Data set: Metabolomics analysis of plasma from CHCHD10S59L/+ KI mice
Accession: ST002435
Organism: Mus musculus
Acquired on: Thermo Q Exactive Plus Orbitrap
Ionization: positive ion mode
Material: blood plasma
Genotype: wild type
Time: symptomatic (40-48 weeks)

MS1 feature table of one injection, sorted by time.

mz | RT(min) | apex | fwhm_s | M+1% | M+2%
377.200 | 1.32 | 6.6e5 | 2 | - | -
340.213 | 1.32 | 6.2e5 | 7 | - | -
169.086 | 1.32 | 6.0e5 | 6 | - | -
249.186 | 1.32 | 5.7e5 | 2 | - | -
338.234 | 1.32 | 5.4e5 | 2 | - | -
421.188 | 1.32 | 5.1e5 | 4 | - | -
225.113 | 1.32 | 4.9e5 | 5 | - | -
267.196 | 1.32 | 4.5e5 | 1 | - | -
452.396 | 1.32 | 1.6e6 | 3 | 40 | -
222.069 | 1.32 | 1.5e6 | 3 | - | -
159.117 | 1.32 | 1.3e6 | 5 | - | -
336.253 | 1.32 | 1.2e6 | 3 | - | -
359.328 | 1.32 | 1.1e6 | 3 | - | -
342.229 | 1.32 | 1.0e6 | 6 | - | -
254.176 | 1.32 | 1.0e6 | 3 | - | -
166.087 | 1.32 | 9.2e5 | 9 | - | -
451.392 | 1.32 | 8.6e5 | 5 | - | -
224.165 | 1.32 | 7.3e5 | 7 | - | -
224.066 | 1.32 | 7.0e5 | 2 | - | -
381.349 | 1.32 | 7.0e5 | 2 | - | -
336.173 | 1.32 | 6.5e5 | 2 | - | -
174.077 | 1.32 | 6.1e5 | 8 | - | -
224.038 | 1.32 | 5.9e5 | 1 | - | -
190.050 | 1.32 | 5.4e5 | 2 | - | -
235.133 | 1.32 | 5.3e5 | 6 | - | -
289.181 | 1.32 | 4.8e5 | 2 | - | -
298.202 | 1.32 | 4.5e5 | 4 | - | -
251.086 | 1.33 | 1.5e6 | 4 | - | -
208.170 | 1.33 | 1.1e6 | 2 | - | -
230.176 | 1.33 | 1.1e6 | 3 | - | -
298.166 | 1.33 | 1.0e6 | 4 | - | -
201.149 | 1.33 | 9.2e5 | 2 | - | -
282.207 | 1.33 | 8.5e5 | 3 | - | -
266.176 | 1.33 | 7.4e5 | 5 | - | -
227.140 | 1.33 | 7.1e5 | 2 | - | -
280.192 | 1.33 | 6.9e5 | 3 | - | -
263.129 | 1.33 | 6.7e5 | 6 | - | -
407.338 | 1.33 | 6.4e5 | 2 | - | -
264.160 | 1.33 | 5.3e5 | 3 | - | -
466.411 | 1.33 | 4.5e5 | 4 | - | -
358.223 | 1.33 | 4.5e5 | 2 | - | -
380.245 | 1.33 | 3.6e5 | 3 | - | -
205.123 | 1.33 | 3.6e5 | 3 | - | -
345.145 | 1.33 | 3.4e5 | 2 | - | -
137.133 | 1.33 | 1.4e6 | 3 | - | -
177.047 | 1.33 | 8.3e5 | 3 | - | -
238.181 | 1.33 | 7.0e5 | 5 | - | -
111.045 | 1.33 | 6.1e5 | 2 | - | -
236.084 | 1.33 | 6.0e5 | 2 | - | -
193.086 | 1.33 | 5.8e5 | 5 | - | -
201.161 | 1.33 | 5.0e5 | 2 | - | -
161.071 | 1.33 | 4.7e5 | 2 | - | -
194.154 | 1.33 | 4.6e5 | 3 | - | -
247.133 | 1.33 | 4.0e5 | 3 | - | -
157.102 | 1.33 | 3.7e5 | 2 | - | -
233.075 | 1.33 | 3.6e5 | 1 | - | -
185.165 | 1.33 | 3.6e5 | 2 | - | -
201.106 | 1.34 | 1.3e6 | 2 | - | -
305.187 | 1.34 | 1.2e6 | 3 | - | -
130.123 | 1.34 | 6.8e5 | 1 | - | -
310.203 | 1.34 | 6.6e5 | 3 | - | -
223.133 | 1.34 | 6.4e5 | 6 | - | -
197.118 | 1.34 | 4.8e5 | 4 | - | -
176.071 | 1.34 | 4.4e5 | 2 | - | -
237.149 | 1.34 | 3.9e5 | 2 | - | -
264.197 | 1.34 | 3.9e5 | 2 | - | -
499.376 | 1.34 | 2.1e6 | 2 | 28 | -
301.119 | 1.34 | 1.4e6 | 4 | - | -
268.074 | 1.34 | 1.4e6 | 2 | - | -
453.407 | 1.34 | 1.3e6 | 2 | - | -
222.150 | 1.34 | 9.8e5 | 2 | - | -
280.155 | 1.34 | 8.0e5 | 3 | - | -
166.123 | 1.34 | 6.0e5 | 5 | - | -
223.053 | 1.34 | 5.6e5 | 2 | - | -
270.071 | 1.34 | 4.7e5 | 2 | - | -
160.134 | 1.34 | 4.3e5 | 2 | - | -
304.192 | 1.34 | 4.1e5 | 4 | - | -
205.086 | 1.34 | 3.1e5 | 2 | - | -
183.150 | 1.35 | 1.9e6 | 2 | - | -
256.191 | 1.35 | 1.8e6 | 5 | - | -
173.097 | 1.35 | 8.9e5 | 3 | - | -
294.207 | 1.35 | 8.2e5 | 2 | - | -
288.254 | 1.35 | 7.6e5 | 2 | - | -
136.076 | 1.35 | 6.9e5 | 2 | - | -
141.959 | 1.35 | 5.3e5 | 3 | - | -
268.155 | 1.35 | 4.9e5 | 3 | - | -
236.165 | 1.35 | 3.9e5 | 1 | - | -
213.168 | 1.35 | 2.0e6 | 4 | - | -
214.144 | 1.35 | 1.7e6 | 6 | - | -
180.139 | 1.35 | 1.4e6 | 2 | - | -
353.317 | 1.35 | 1.2e6 | 2 | - | -
179.107 | 1.35 | 9.9e5 | 6 | - | -
185.118 | 1.35 | 9.8e5 | 2 | - | -
379.179 | 1.35 | 9.6e5 | 2 | - | -
164.144 | 1.35 | 9.0e5 | 2 | - | -
149.060 | 1.35 | 5.6e5 | 3 | - | -
377.172 | 1.35 | 4.1e5 | 2 | - | -
124.087 | 1.35 | 4.1e5 | 2 | - | -
345.182 | 1.35 | 3.9e5 | 1 | - | -
168.139 | 1.36 | 1.9e6 | 3 | - | -
